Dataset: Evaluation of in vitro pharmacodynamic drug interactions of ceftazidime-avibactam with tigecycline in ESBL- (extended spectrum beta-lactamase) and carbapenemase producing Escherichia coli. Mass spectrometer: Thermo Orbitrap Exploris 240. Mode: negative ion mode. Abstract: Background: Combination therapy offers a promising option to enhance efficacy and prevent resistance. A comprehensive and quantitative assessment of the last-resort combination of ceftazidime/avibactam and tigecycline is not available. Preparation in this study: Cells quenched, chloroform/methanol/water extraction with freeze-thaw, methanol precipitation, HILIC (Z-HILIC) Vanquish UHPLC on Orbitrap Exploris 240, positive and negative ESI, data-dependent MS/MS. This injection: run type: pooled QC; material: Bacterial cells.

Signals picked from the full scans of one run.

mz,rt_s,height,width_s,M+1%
294.888,79,9.3e4,8,-
131.036,80,1.6e6,2,-
130.041,80,1.2e6,2,-
66.010,80,1.0e6,2,-
104.026,80,5.6e5,2,-
108.057,80,2.5e5,3,-
286.967,80,2.1e5,10,-
106.039,80,1.7e5,4,-
165.078,80,1.6e5,6,-
257.961,80,1.5e5,10,-
199.063,80,1.1e5,4,-
152.047,80,1.0e5,6,-
314.928,80,9.9e4,10,-
194.974,80,1.2e6,22,-
210.079,80,3.0e5,6,-
252.100,80,2.8e5,6,-
379.253,80,1.7e5,13,-
249.150,80,1.1e5,8,-
298.130,80,8.4e4,21,-
213.090,81,8.8e5,6,-
352.213,81,2.9e5,41,-
266.116,81,2.1e5,7,-
230.105,81,1.3e5,11,-
310.733,81,8.5e4,9,-
203.940,82,3.8e5,20,-
117.929,82,3.5e5,20,-
233.924,82,1.7e5,9,-
156.001,82,1.4e5,19,-
219.103,82,1.0e5,7,-
183.139,82,9.1e4,4,-
284.969,82,4.5e5,11,-
700.988,82,2.2e5,19,-
585.343,82,2.1e5,37,45
319.231,82,1.6e5,14,-
136.863,82,1.5e5,9,-
239.096,82,1.2e5,4,-
715.003,82,1.1e5,12,-
210.916,82,9.8e4,11,-
91.030,84,2.2e6,4,-
133.052,84,1.9e6,2,-
69.010,84,1.9e6,5,-
157.052,84,1.9e6,7,6
65.999,84,1.8e6,4,-
130.041,84,1.7e6,2,-
99.020,84,1.7e6,5,-
132.057,84,1.6e6,2,10
186.079,84,1.6e6,13,-
120.057,84,1.5e6,2,-
172.063,84,1.5e6,12,-
68.014,84,1.5e6,4,-
118.041,84,1.5e6,2,-
121.052,84,1.4e6,4,-
108.020,84,1.4e6,5,-
163.063,84,1.4e6,4,-
116.935,84,1.3e6,2,-
122.036,84,1.2e6,4,-
100.999,84,1.1e6,4,-
124.052,84,1.1e6,4,-
159.068,84,1.1e6,11,-
116.026,84,1.1e6,4,-
147.068,84,1.0e6,2,-
82.041,84,8.6e5,5,-
184.063,84,8.4e5,8,-
134.036,84,8.2e5,4,-
158.047,84,8.1e5,5,-
117.021,84,8.0e5,7,-
148.052,84,7.1e5,2,-
136.052,84,6.3e5,2,-
82.030,84,5.8e5,4,-
148.063,84,5.7e5,2,-
97.041,84,5.6e5,5,-
130.931,84,5.4e5,16,-
149.047,84,5.2e5,2,-
105.046,84,5.2e5,4,-
95.025,84,5.2e5,5,-
199.074,84,5.0e5,2,-
175.063,84,5.0e5,13,-
173.083,84,4.9e5,8,-
110.036,84,4.7e5,6,-
196.063,84,4.6e5,13,-
174.079,84,4.5e5,11,-
160.063,84,4.5e5,6,-
155.037,84,4.5e5,2,-
161.083,84,4.4e5,14,-
161.047,84,4.3e5,6,-
123.057,84,4.3e5,4,-
150.067,84,4.3e5,2,-
143.036,84,4.2e5,4,-
84.028,84,4.2e5,7,-
205.073,84,4.1e5,13,-
173.047,84,4.1e5,14,-
182.047,84,4.1e5,9,-
169.052,84,4.1e5,16,-
106.056,84,4.0e5,4,-
144.057,84,3.9e5,4,-
135.068,84,3.9e5,2,-
202.074,84,3.9e5,13,-
96.057,84,3.8e5,4,-
187.074,84,3.7e5,9,-
135.031,84,3.6e5,2,-
120.020,84,3.6e5,5,-
98.025,84,3.6e5,9,-
223.074,84,3.6e5,14,-
177.078,84,3.5e5,14,-
146.047,84,3.5e5,4,-
115.015,84,3.5e5,4,-
137.036,84,3.4e5,6,-
93.021,84,3.4e5,6,-
119.036,84,3.4e5,6,-
134.073,84,3.3e5,3,-
159.031,84,3.3e5,6,-
106.044,84,3.3e5,4,-
138.067,84,3.2e5,14,-
94.005,84,3.2e5,8,-
216.089,84,2.8e5,3,-
108.057,84,2.8e5,6,-
146.036,84,2.7e5,2,-
97.004,84,2.6e5,4,-
162.067,84,2.5e5,14,-
162.079,84,2.5e5,14,-
204.089,84,2.5e5,8,-
142.041,84,2.5e5,4,-
121.041,84,2.5e5,5,-
160.052,84,2.4e5,15,-
132.021,84,2.4e5,3,-
164.047,84,2.2e5,16,-
156.057,84,2.2e5,17,-
98.036,84,2.1e5,4,-
155.108,84,2.1e5,6,-
80.025,84,2.0e5,14,-
96.009,84,2.0e5,4,-
146.073,84,2.0e5,4,-
140.047,84,1.9e5,5,-
137.047,84,1.9e5,5,-
81.046,84,1.9e5,9,-
74.025,84,1.9e5,7,-
150.031,84,1.9e5,12,-
94.041,84,1.8e5,5,-
75.009,84,1.8e5,17,-
84.020,84,1.7e5,4,-
156.032,84,1.7e5,5,-
168.032,84,1.6e5,6,-
138.031,84,1.5e5,4,-
199.953,84,1.4e5,17,-
209.058,84,1.4e5,6,-
177.042,84,1.3e5,4,-
174.067,84,1.3e5,16,-
106.026,84,1.2e5,7,-
65.022,84,1.1e5,4,-
112.016,84,1.1e5,14,-
164.083,84,1.1e5,11,-
63.993,84,9.8e4,17,-
151.051,84,9.2e4,7,-
187.063,84,2.8e5,14,-
190.074,84,2.6e5,14,-
189.078,84,2.6e5,14,-
201.090,84,2.5e5,14,-
263.129,84,2.1e5,5,-
293.164,84,2.0e5,7,-
235.122,84,1.6e5,35,-
241.968,84,1.2e5,16,-
337.206,84,1.1e5,18,-
337.185,84,8.9e4,7,-
305.216,85,4.2e5,13,-
271.228,85,2.7e5,13,-
254.116,85,2.0e5,14,-
687.980,85,2.0e5,14,-
241.121,85,1.6e5,7,-
299.259,85,1.4e5,12,-
123.020,85,1.2e5,11,-
228.100,85,1.1e5,7,-
291.200,85,1.4e6,12,15
467.141,85,3.8e5,9,-
278.188,85,3.4e5,11,-
431.211,85,2.2e5,8,-
169.124,85,1.5e5,4,-
393.073,85,1.5e5,6,-
313.176,85,1.4e5,9,-
307.159,85,1.4e5,5,-
701.995,85,1.4e5,19,-
467.125,85,1.3e5,8,-
166.984,85,1.3e5,13,-
389.164,85,1.2e5,6,-
66.012,85,1.0e5,4,-
367.359,85,9.7e4,14,-
713.995,85,9.0e4,6,-
329.153,86,5.0e5,7,17
201.113,86,3.7e5,4,-
188.094,86,3.5e5,14,-
264.100,86,2.1e5,8,-
224.094,86,1.9e5,5,-
136.991,86,1.7e5,19,-
297.244,86,1.6e5,14,-
391.075,86,1.4e5,8,-
178.062,86,1.3e5,21,-
195.068,86,1.2e5,4,-
268.132,86,9.8e4,4,-
374.209,86,8.8e4,6,-
323.169,87,2.0e5,9,-
356.172,87,1.7e5,7,-
